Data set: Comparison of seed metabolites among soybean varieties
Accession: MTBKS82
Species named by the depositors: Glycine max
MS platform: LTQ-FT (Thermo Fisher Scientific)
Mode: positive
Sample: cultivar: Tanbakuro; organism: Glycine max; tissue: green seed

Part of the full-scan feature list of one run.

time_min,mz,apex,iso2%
30.35,929.511,1.6e3,-
30.35,685.482,1.3e3,-
30.40,198.185,9.6e2,-
30.44,308.001,9.5e2,-
30.44,314.509,9.0e2,-
30.47,944.654,1.4e3,-
30.47,610.212,8.2e2,-
30.51,471.728,3.4e3,-
30.51,943.334,3.1e3,-
30.51,471.722,2.6e3,-
30.51,471.772,2.4e3,-
30.51,471.736,2.4e3,-
30.51,314.496,2.2e3,-
30.51,943.682,2.2e3,-
30.51,381.036,1.9e3,-
30.51,314.499,1.9e3,-
30.51,1121.732,1.5e3,-
30.51,314.502,1.4e3,-
30.55,945.507,3.5e3,-
30.55,471.780,2.6e3,-
30.55,314.510,2.3e3,-
30.55,607.265,1.0e3,-
30.55,314.506,1.0e3,-
30.55,943.165,9.9e2,-
30.58,943.616,4.8e3,33
30.58,943.650,2.3e3,-
30.58,266.232,1.7e3,-
30.58,117.589,8.8e2,-
30.58,943.783,8.7e2,-
30.58,376.010,8.1e2,-
30.66,1120.730,4.0e3,-
30.66,551.351,2.5e3,-
30.66,376.019,2.1e3,-
30.66,377.041,1.9e3,-
30.71,540.612,3.7e3,-
30.71,1139.743,1.0e3,-
30.71,469.339,8.2e2,-
30.75,1131.561,3.8e3,-
30.75,715.523,9.9e2,-
30.80,266.234,1.3e3,-
30.80,405.197,1.1e3,-
30.80,1123.735,8.1e2,-
30.80,1119.604,8.0e2,-
30.84,1118.813,2.3e3,-
30.84,377.043,1.5e3,-
30.89,1124.709,1.2e3,-
30.89,188.016,1.0e3,-
30.89,780.556,1.0e3,-
30.89,1045.449,7.7e2,-
30.93,1139.701,9.6e2,-
30.98,540.947,2.8e3,-
30.98,609.269,1.6e3,-
31.02,685.481,1.6e3,-
31.02,1134.747,1.2e3,-
31.02,695.485,8.4e2,-
31.02,266.227,7.7e2,-
31.07,378.016,2.4e3,-
31.07,716.523,1.9e3,-
31.07,710.485,1.5e3,-
31.07,1140.571,8.8e2,-
31.07,810.481,8.3e2,-
31.11,1043.543,4.5e3,-
31.11,1119.693,2.9e3,-
31.11,235.176,2.7e3,-
31.11,811.329,1.2e3,-
31.11,1142.662,1.2e3,-
31.11,379.032,8.6e2,-
31.16,1015.592,2.0e3,-
31.16,1146.758,1.2e3,-
31.16,1140.617,9.7e2,-
31.20,551.352,2.5e3,-
31.20,1046.553,1.9e3,-
31.20,541.281,1.7e3,-
31.20,249.206,1.6e3,-
31.20,470.358,1.4e3,-
31.20,1015.445,1.4e3,-
31.20,382.029,1.2e3,-
31.20,811.377,1.1e3,-
31.20,188.017,9.5e2,-
31.20,857.519,7.8e2,-
31.25,757.558,1.4e3,-
31.25,1132.703,1.3e3,-
31.25,376.053,9.0e2,-
31.25,1123.507,8.4e2,-
31.29,810.896,1.6e3,-
31.29,702.507,1.5e3,-
31.29,1139.614,1.4e3,-
31.29,559.353,1.2e3,-
31.29,1118.599,1.2e3,-
31.29,1101.827,9.4e2,-
31.33,1085.556,3.8e3,-
31.33,712.491,2.3e3,-
31.33,609.266,1.9e3,-
31.33,609.243,1.4e3,-
31.33,611.289,1.1e3,-
31.33,717.526,1.1e3,-
31.38,696.469,3.1e3,-
31.38,1132.742,3.0e3,-
31.38,811.920,2.8e3,-
31.38,1118.774,2.7e3,-
31.38,626.280,1.8e3,-
31.38,1119.644,1.4e3,-
31.38,625.290,1.1e3,-
31.38,1140.699,9.2e2,-
31.38,738.472,8.2e2,-
31.42,564.339,2.5e3,-
31.42,304.634,1.7e3,-
31.42,266.232,1.5e3,-
31.42,1120.696,1.1e3,-
31.42,610.260,1.1e3,-
31.42,551.333,1.0e3,-
31.42,235.187,8.6e2,-
31.51,913.459,5.1e3,-
31.51,913.404,3.9e3,-
31.51,376.019,2.1e3,-
31.51,378.015,2.1e3,-
31.51,377.035,9.6e2,-
31.55,899.533,1.8e3,-
31.59,714.483,1.5e3,-
31.59,810.827,1.4e3,-
31.59,1102.535,1.4e3,-
31.62,269.066,3.3e3,-
31.62,269.091,2.8e3,-
31.62,877.386,2.7e3,-
31.62,645.114,2.6e3,-
31.62,134.538,2.5e3,-
31.62,646.079,2.2e3,-
31.62,378.046,1.7e3,-
31.62,810.348,1.5e3,-
31.62,644.055,1.1e3,-
31.66,268.575,4.4e3,-
31.66,134.540,3.2e3,-
31.66,646.124,2.4e3,-
31.66,134.537,2.3e3,-
31.66,134.536,2.1e3,-
31.66,894.356,1.7e3,-
31.66,134.542,1.5e3,-
31.66,134.541,1.5e3,-
31.66,714.588,1.1e3,-
31.66,378.050,9.7e2,-
31.70,644.118,4.3e3,-
31.70,1123.704,3.6e3,-
31.70,963.540,3.1e3,-
31.70,877.304,2.2e3,-
31.70,1119.780,2.0e3,-
31.70,1123.593,2.0e3,-
31.70,134.538,1.7e3,-
31.70,646.094,1.7e3,-
31.70,269.095,1.3e3,-
31.70,810.892,1.2e3,-
31.70,715.508,1.1e3,-
31.73,235.184,2.5e3,-
31.73,236.184,2.2e3,-
31.73,877.334,2.0e3,-
31.73,235.186,1.6e3,-
31.77,1102.751,1.9e3,-
31.77,712.491,1.9e3,-
31.77,1123.733,1.3e3,-
31.80,685.480,1.4e3,-
31.80,376.053,1.2e3,-
31.84,1118.849,1.3e3,-
31.84,810.326,1.2e3,-
31.88,381.036,2.2e3,-
31.93,378.039,3.0e3,-
31.93,540.612,2.6e3,-
31.93,941.575,2.4e3,-
31.93,1119.604,1.1e3,-
31.93,266.226,7.7e2,-
31.96,941.452,3.8e3,-
31.96,378.016,2.2e3,-
31.96,942.555,1.7e3,-
31.96,542.801,1.5e3,-
31.96,1119.641,1.5e3,-
31.96,470.741,1.2e3,-
32.00,1086.683,4.1e3,-
32.00,522.355,4.0e3,-
32.00,542.779,3.2e3,-
32.00,797.382,2.8e3,-
32.00,542.730,2.0e3,-
32.00,398.730,2.0e3,-
32.00,542.787,1.8e3,-
32.00,1086.720,1.8e3,-
32.00,1085.337,1.6e3,-
32.00,797.531,1.4e3,-
32.00,1085.300,1.4e3,-
32.00,304.638,1.1e3,-
32.00,1101.549,1.0e3,-
32.00,522.339,9.5e2,-
32.04,376.019,1.9e3,-
32.04,542.740,1.8e3,-
32.07,540.947,2.7e3,-
32.07,377.041,1.7e3,-
32.07,382.029,1.4e3,-
32.07,1101.646,9.9e2,-
32.11,1155.560,4.4e3,-
32.11,609.266,1.7e3,-
32.11,551.352,1.5e3,-
32.11,522.362,1.5e3,-
32.11,1103.621,7.8e2,-
32.20,1119.689,2.5e3,-
32.20,541.281,1.8e3,-
32.20,610.261,1.3e3,-
32.20,715.575,1.1e3,-
32.20,810.850,1.1e3,-
32.20,1133.584,1.0e3,-
32.20,469.339,7.9e2,-
32.20,1123.733,7.8e2,-
32.20,1123.506,7.8e2,-
32.25,685.481,1.9e3,-
32.25,714.504,1.8e3,-
32.25,1119.777,1.7e3,-
32.25,470.357,1.4e3,-
32.25,559.353,1.3e3,-
32.25,1125.681,1.3e3,-
32.25,609.243,1.0e3,-
32.25,810.828,9.6e2,-
32.29,714.518,2.4e3,-
32.29,714.483,1.8e3,-
32.29,609.269,1.4e3,-
32.29,551.854,1.3e3,-
32.29,738.529,1.1e3,-
32.29,269.081,1.0e3,-
32.29,198.185,8.8e2,-
32.29,738.432,8.6e2,-
32.34,1140.657,4.7e3,-
32.34,1132.741,2.8e3,-
32.34,714.573,1.6e3,-
32.34,738.547,8.2e2,-
32.38,1118.688,3.9e3,-
32.38,1117.544,3.7e3,-
32.38,717.526,1.4e3,-
32.38,715.508,1.1e3,-
32.38,378.049,8.7e2,-
32.43,1118.641,2.4e3,-
32.43,1118.505,1.2e3,-
32.43,810.896,1.1e3,-
32.43,610.298,9.5e2,-
32.43,1120.694,9.3e2,-
32.47,626.280,1.4e3,-
32.47,714.588,1.0e3,-
32.52,1069.907,3.3e3,-
32.52,761.448,3.1e3,-
32.52,534.722,2.0e3,-
32.56,1069.989,3.4e3,-
32.56,1069.947,2.8e3,-
32.56,1070.106,2.6e3,-
32.56,743.437,2.3e3,-
32.56,1070.009,2.2e3,-
32.56,1070.136,2.1e3,-
32.56,907.505,2.1e3,-
32.60,609.307,2.2e3,-
32.60,376.019,2.0e3,-
32.60,1070.864,1.2e3,-
32.65,378.016,2.3e3,-
32.65,1102.540,1.3e3,-
32.65,379.032,9.0e2,-
32.68,1102.621,2.1e3,-
32.68,1101.580,1.4e3,-
32.68,1070.888,1.3e3,-
32.68,308.001,1.1e3,-
32.68,534.693,1.1e3,-
32.71,534.793,3.6e3,-
32.71,535.303,2.2e3,-
32.71,1072.613,2.0e3,-
32.71,1069.074,1.4e3,-
32.71,356.843,1.3e3,-
32.71,356.493,1.3e3,-
32.71,1071.245,8.2e2,-
32.75,1069.242,3.0e3,-
32.75,1070.760,2.5e3,-
32.75,1072.457,1.7e3,-
32.75,356.497,1.7e3,-
32.75,356.501,1.6e3,-
32.75,356.526,1.5e3,-
32.75,535.314,1.4e3,-
32.75,535.221,1.3e3,-
32.75,923.393,9.5e2,-
32.75,356.514,9.4e2,-
32.78,534.725,3.4e3,-
32.78,1069.279,3.0e3,-
32.78,1069.828,1.6e3,-
32.78,461.737,1.5e3,-
32.78,356.518,1.5e3,-
32.78,461.744,1.3e3,-
32.78,1069.863,1.1e3,-
32.78,534.702,1.1e3,-
32.78,1071.794,1.0e3,-
32.82,534.801,4.6e3,-
32.82,535.273,4.4e3,-
32.82,1070.381,4.2e3,-
32.82,534.752,3.1e3,-
32.82,356.522,2.6e3,-
32.82,1071.662,2.1e3,-
32.82,356.509,2.0e3,-
32.82,461.749,2.0e3,-
32.82,1069.144,1.3e3,-
32.82,356.490,1.2e3,-
32.82,923.415,1.2e3,-
32.82,535.322,1.2e3,-
32.82,923.585,9.9e2,-
32.85,1069.315,4.7e3,-
32.85,1069.758,3.9e3,-
32.85,1070.346,3.5e3,-
32.85,534.726,3.1e3,-
32.85,1070.316,2.8e3,-
32.85,534.744,2.4e3,-
32.85,535.295,2.3e3,-
32.85,356.485,8.3e2,-
32.89,534.735,3.9e3,-
32.89,534.812,2.0e3,-
32.89,1069.178,2.0e3,-
32.89,356.504,1.9e3,-
32.89,1070.245,1.5e3,-
32.89,356.481,1.1e3,-
32.92,321.112,3.2e3,-
32.92,228.196,2.7e3,-
32.92,236.184,2.4e3,-
32.92,380.038,2.1e3,-
32.92,534.711,1.5e3,-
32.92,810.963,1.2e3,-
32.92,1102.581,1.1e3,-
32.92,781.558,9.3e2,-
32.92,356.516,8.3e2,-
32.95,595.288,3.3e3,-
32.95,380.022,1.5e3,-
32.99,1118.773,2.5e3,-
32.99,378.016,2.3e3,-
32.99,391.286,1.3e3,-
33.07,1055.544,4.2e3,-
33.07,1118.638,2.2e3,-
33.07,377.043,1.5e3,-
33.12,379.038,3.8e3,-
33.12,811.919,2.7e3,-
33.12,1119.816,1.3e3,-
33.12,810.349,1.1e3,-
33.12,715.486,1.0e3,-
33.16,609.269,1.5e3,-
33.16,1102.788,1.5e3,-
33.16,695.482,9.9e2,-
33.16,810.326,9.6e2,-
33.21,540.613,2.4e3,-
33.21,810.440,2.1e3,-
33.21,741.471,1.2e3,-
33.21,811.384,1.0e3,-
33.21,1139.560,8.2e2,-
33.25,712.491,2.8e3,-
33.25,738.433,1.2e3,-
33.25,1118.554,1.0e3,-
33.30,1173.591,1.5e3,-
33.30,810.391,1.2e3,-
33.30,1134.747,1.1e3,-
33.30,726.508,1.1e3,-
33.30,1101.830,9.2e2,-
33.30,189.015,9.0e2,-
33.34,1118.689,4.2e3,-
33.34,1156.061,3.7e3,-
33.34,469.354,3.7e3,-
33.34,1025.532,2.7e3,-
33.34,266.232,2.4e3,-
33.34,626.279,1.9e3,-
33.34,1118.597,1.5e3,-
33.34,740.514,1.2e3,-
33.34,608.273,1.2e3,-
33.34,810.828,1.2e3,-
33.34,810.461,1.1e3,-
33.34,1119.944,1.1e3,-
33.34,380.026,9.6e2,-
33.34,756.579,9.4e2,-
33.39,609.255,3.2e3,-
33.39,378.016,2.4e3,-
33.39,551.351,2.1e3,-
33.39,738.529,1.9e3,-
33.39,304.634,1.7e3,-
33.39,693.449,1.4e3,-
33.39,1139.614,1.2e3,-
33.39,1120.696,1.2e3,-
33.39,1125.683,1.2e3,-
33.43,1123.678,4.9e3,-
33.43,609.295,3.4e3,-
33.43,609.265,1.6e3,-
33.43,405.197,1.1e3,-
33.43,715.487,1.0e3,-
33.43,756.539,1.0e3,-
33.43,540.958,7.8e2,-
33.43,357.267,7.8e2,-
33.48,1132.741,3.6e3,-
33.48,376.018,2.3e3,-
33.48,714.587,1.5e3,-
33.48,715.508,1.4e3,-
33.48,810.943,1.2e3,-
33.48,559.353,1.0e3,-
33.48,709.517,9.4e2,-
33.48,1139.742,7.8e2,-
33.52,316.289,2.2e3,-
33.52,316.278,2.2e3,-
33.52,316.271,2.1e3,-
33.52,316.274,1.9e3,-
33.52,316.280,1.7e3,-
33.52,609.229,1.5e3,-
33.52,316.293,1.4e3,-
